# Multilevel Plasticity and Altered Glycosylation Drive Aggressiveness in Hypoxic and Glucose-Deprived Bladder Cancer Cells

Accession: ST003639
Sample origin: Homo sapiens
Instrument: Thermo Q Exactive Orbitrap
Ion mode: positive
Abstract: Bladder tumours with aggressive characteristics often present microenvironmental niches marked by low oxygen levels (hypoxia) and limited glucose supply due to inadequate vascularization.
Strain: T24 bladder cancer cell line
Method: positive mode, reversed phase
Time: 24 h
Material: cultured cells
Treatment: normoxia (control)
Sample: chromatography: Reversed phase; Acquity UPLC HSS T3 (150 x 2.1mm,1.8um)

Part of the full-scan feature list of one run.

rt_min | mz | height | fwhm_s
1.58 | 150.0549 | 1.8e5 | 7
1.58 | 113.9962 | 1.3e5 | 35
1.58 | 121.0273 | 1.0e5 | 88
1.58 | 193.1587 | 7.3e4 | 52
1.58 | 310.1758 | 7.0e4 | 9
1.58 | 142.9665 | 5.1e4 | 20
1.58 | 236.9384 | 4.6e4 | 10
1.60 | 113.9598 | 1.2e5 | 24
1.60 | 164.1070 | 9.4e4 | 22
1.60 | 462.1463 | 7.1e4 | 53
1.60 | 84.0120 | 6.9e4 | 21
1.60 | 138.0911 | 6.3e4 | 8
1.60 | 141.9526 | 5.6e4 | 21
1.60 | 132.9753 | 5.4e4 | 11
1.60 | 172.0184 | 5.3e4 | 9
1.60 | 151.9496 | 5.1e4 | 9
1.63 | 195.0652 | 2.9e5 | 419
1.63 | 100.0248 | 2.1e5 | 153
1.63 | 173.0784 | 2.1e5 | 9
1.63 | 195.1018 | 8.6e4 | 59
1.63 | 294.8626 | 8.3e4 | 31
1.63 | 172.9965 | 8.1e4 | 107
1.63 | 151.0965 | 8.0e4 | 16
1.63 | 139.0206 | 7.5e4 | 25
1.63 | 109.0764 | 6.9e4 | 34
1.63 | 173.9565 | 6.0e4 | 27
1.63 | 164.1264 | 5.7e4 | 24
1.63 | 179.0717 | 5.7e4 | 30
1.63 | 129.0546 | 5.6e4 | 48
1.63 | 223.9192 | 5.5e4 | 12
1.63 | 172.1120 | 5.2e4 | 11
1.65 | 176.0318 | 9.1e4 | 16
1.65 | 275.8887 | 8.9e4 | 34
1.65 | 244.9466 | 6.1e4 | 20
1.65 | 197.1536 | 6.0e4 | 31
1.65 | 233.9596 | 5.0e4 | 9
1.67 | 87.0047 | 1.1e5 | 38
1.67 | 138.0280 | 6.7e4 | 12
1.67 | 204.1382 | 6.2e4 | 18
1.67 | 117.9598 | 6.0e4 | 26
1.67 | 143.1258 | 6.0e4 | 18
1.67 | 222.9607 | 5.4e4 | 20
1.67 | 170.9608 | 5.0e4 | 18
1.67 | 195.9246 | 5.0e4 | 13
1.69 | 98.5157 | 6.3e4 | 9
1.71 | 110.5221 | 1.6e5 | 14
1.71 | 207.9853 | 8.0e4 | 18
1.71 | 90.0919 | 6.0e4 | 30
1.71 | 281.1650 | 5.3e4 | 22
1.73 | 192.0654 | 2.8e5 | 5
1.73 | 113.9698 | 1.1e5 | 99
1.73 | 93.0704 | 9.7e4 | 134
1.73 | 155.0026 | 8.7e4 | 74
1.73 | 181.1586 | 7.2e4 | 51
1.73 | 318.8863 | 7.1e4 | 34
1.73 | 171.1017 | 6.0e4 | 12
1.76 | 136.0756 | 2.8e5 | 12
1.76 | 135.9802 | 1.3e5 | 17
1.76 | 113.9323 | 1.2e5 | 17
1.76 | 219.8977 | 1.0e5 | 33
1.76 | 258.8860 | 6.3e4 | 31
1.76 | 249.1847 | 6.3e4 | 38
1.76 | 183.1379 | 5.6e4 | 12
1.76 | 104.0091 | 5.3e4 | 10
1.76 | 232.9283 | 5.1e4 | 20
1.78 | 136.0161 | 1.7e5 | 33
1.78 | 246.9356 | 8.6e4 | 60
1.78 | 203.0588 | 5.5e4 | 27
1.78 | 167.9819 | 5.3e4 | 22
1.80 | 195.1227 | 2.4e5 | 9
1.80 | 109.0227 | 1.6e5 | 18
1.80 | 208.9547 | 9.1e4 | 128
1.82 | 330.2021 | 2.0e5 | 5
1.82 | 72.0451 | 6.2e4 | 68
1.82 | 102.0223 | 5.7e4 | 16
1.84 | 128.1435 | 2.0e5 | 8
1.84 | 248.9004 | 1.8e5 | 217
1.84 | 275.8995 | 1.0e5 | 85
1.84 | 136.0304 | 8.5e4 | 17
1.84 | 223.9883 | 8.2e4 | 29
1.84 | 156.0105 | 5.8e4 | 10
1.84 | 170.9851 | 5.3e4 | 16
1.86 | 218.9841 | 1.1e5 | 92
1.86 | 98.5155 | 6.7e4 | 12
1.86 | 113.9697 | 6.5e4 | 27
1.86 | 137.9985 | 6.4e4 | 8
1.86 | 117.0912 | 5.2e4 | 9
1.89 | 229.1544 | 1.4e5 | 7
1.89 | 214.0399 | 1.1e5 | 72
1.89 | 111.0206 | 6.7e4 | 20
1.89 | 110.0235 | 5.8e4 | 9
1.89 | 80.0253 | 5.8e4 | 5
1.91 | 828.4201 | 3.0e5 | 4
1.91 | 578.3004 | 2.9e5 | 4
1.91 | 709.6463 | 2.7e5 | 7
1.91 | 621.0663 | 2.6e5 | 7
1.91 | 594.4336 | 2.6e5 | 4
1.91 | 679.2081 | 2.5e5 | 5
1.91 | 660.7710 | 2.4e5 | 5
1.91 | 109.0225 | 2.0e5 | 5
1.91 | 621.8185 | 1.9e5 | 5
1.91 | 770.7305 | 1.1e5 | 5
1.91 | 327.9180 | 7.0e4 | 9
1.91 | 140.1149 | 4.8e4 | 7
1.93 | 578.4267 | 1.6e5 | 5
1.95 | 593.1833 | 2.7e5 | 8
1.95 | 790.2398 | 2.1e5 | 6
1.95 | 677.2064 | 1.2e5 | 5
1.95 | 160.9868 | 7.7e4 | 117
1.95 | 144.1018 | 6.2e4 | 13
1.97 | 758.9696 | 2.9e5 | 4
1.97 | 132.0807 | 2.0e5 | 6
1.97 | 618.1971 | 2.0e5 | 6
1.97 | 705.9379 | 1.8e5 | 9
1.97 | 706.3666 | 1.8e5 | 8
1.97 | 527.3868 | 1.1e5 | 8
1.97 | 103.0168 | 9.0e4 | 178
1.97 | 178.9459 | 7.0e4 | 91
1.97 | 226.1800 | 7.0e4 | 10
1.99 | 283.9993 | 3.0e5 | 4
1.99 | 201.0447 | 2.8e5 | 4
1.99 | 617.8215 | 2.7e5 | 6
1.99 | 706.0811 | 2.7e5 | 8
1.99 | 294.9928 | 2.5e5 | 4
1.99 | 144.0807 | 2.4e5 | 30
1.99 | 90.0090 | 2.0e5 | 31
1.99 | 193.0652 | 1.7e5 | 203
1.99 | 169.9976 | 1.2e5 | 211
1.99 | 136.0383 | 9.5e4 | 26
1.99 | 207.1743 | 9.0e4 | 163
1.99 | 113.9774 | 6.3e4 | 12
2.02 | 110.5221 | 2.9e5 | 20
2.02 | 281.1129 | 1.9e5 | 5
2.02 | 136.0161 | 1.8e5 | 40
2.02 | 136.0044 | 1.4e5 | 15
2.02 | 823.7601 | 1.0e5 | 6
2.02 | 113.9509 | 1.0e5 | 30
2.02 | 300.2013 | 8.0e4 | 9
2.02 | 162.9736 | 6.6e4 | 26
2.02 | 150.0913 | 6.5e4 | 14
2.04 | 109.0226 | 2.1e5 | 8
2.04 | 261.1443 | 1.9e5 | 6
2.04 | 113.9599 | 1.3e5 | 27
2.04 | 869.7456 | 9.4e4 | 14
2.06 | 121.1014 | 2.4e5 | 98
2.06 | 149.0961 | 2.1e5 | 78
2.06 | 109.0652 | 1.9e5 | 176
2.06 | 761.1542 | 9.5e4 | 6
2.06 | 869.6025 | 9.4e4 | 8
2.06 | 131.0857 | 8.6e4 | 131
2.06 | 869.4585 | 8.3e4 | 8
2.06 | 170.1176 | 6.7e4 | 5
2.06 | 107.0730 | 6.6e4 | 9
2.08 | 185.1176 | 9.1e4 | 21
2.08 | 219.8977 | 7.1e4 | 19
2.08 | 232.9282 | 6.5e4 | 42
2.08 | 150.9509 | 6.4e4 | 26
2.08 | 134.0966 | 6.3e4 | 8
2.10 | 123.0806 | 3.0e5 | 51
2.10 | 110.5220 | 3.0e5 | 4
2.10 | 148.1120 | 1.3e5 | 19
2.10 | 344.2274 | 1.3e5 | 5
2.10 | 206.1174 | 1.1e5 | 23
2.10 | 241.0834 | 7.9e4 | 9
2.12 | 275.1420 | 2.1e5 | 5
2.12 | 125.0599 | 2.0e5 | 433
2.12 | 260.9241 | 1.6e5 | 141
2.12 | 142.0035 | 5.0e4 | 18
2.14 | 140.9512 | 2.0e5 | 249
2.14 | 87.0046 | 7.1e4 | 24
2.14 | 83.0498 | 6.9e4 | 107
2.14 | 115.9680 | 6.1e4 | 23
2.14 | 347.8173 | 5.7e4 | 13
2.17 | 111.9847 | 2.5e5 | 300
2.17 | 90.0089 | 2.4e5 | 15
2.17 | 159.1167 | 6.0e4 | 24
2.17 | 129.0201 | 5.9e4 | 32
2.17 | 193.1587 | 5.9e4 | 10
2.17 | 127.0214 | 5.6e4 | 18
2.17 | 143.0453 | 5.5e4 | 14
2.17 | 371.1008 | 5.3e4 | 10
2.17 | 180.9598 | 4.7e4 | 10
2.19 | 156.1018 | 2.7e5 | 5
2.19 | 144.0654 | 1.8e5 | 5
2.19 | 150.1276 | 1.8e5 | 44
2.19 | 139.0753 | 1.7e5 | 22
2.19 | 187.0966 | 1.4e5 | 8
2.19 | 138.0912 | 8.7e4 | 24
2.19 | 107.0727 | 8.1e4 | 8
2.19 | 199.9898 | 7.4e4 | 11
2.19 | 102.0635 | 6.5e4 | 19
2.19 | 127.0469 | 6.5e4 | 10
2.19 | 258.0647 | 4.6e4 | 9
2.21 | 223.1539 | 8.9e4 | 13
2.21 | 80.0252 | 6.5e4 | 6
2.21 | 224.9271 | 5.3e4 | 14
2.23 | 267.1797 | 1.9e5 | 5
2.23 | 158.9487 | 1.1e5 | 238
2.23 | 171.1016 | 6.7e4 | 12
2.23 | 512.4754 | 5.8e4 | 22
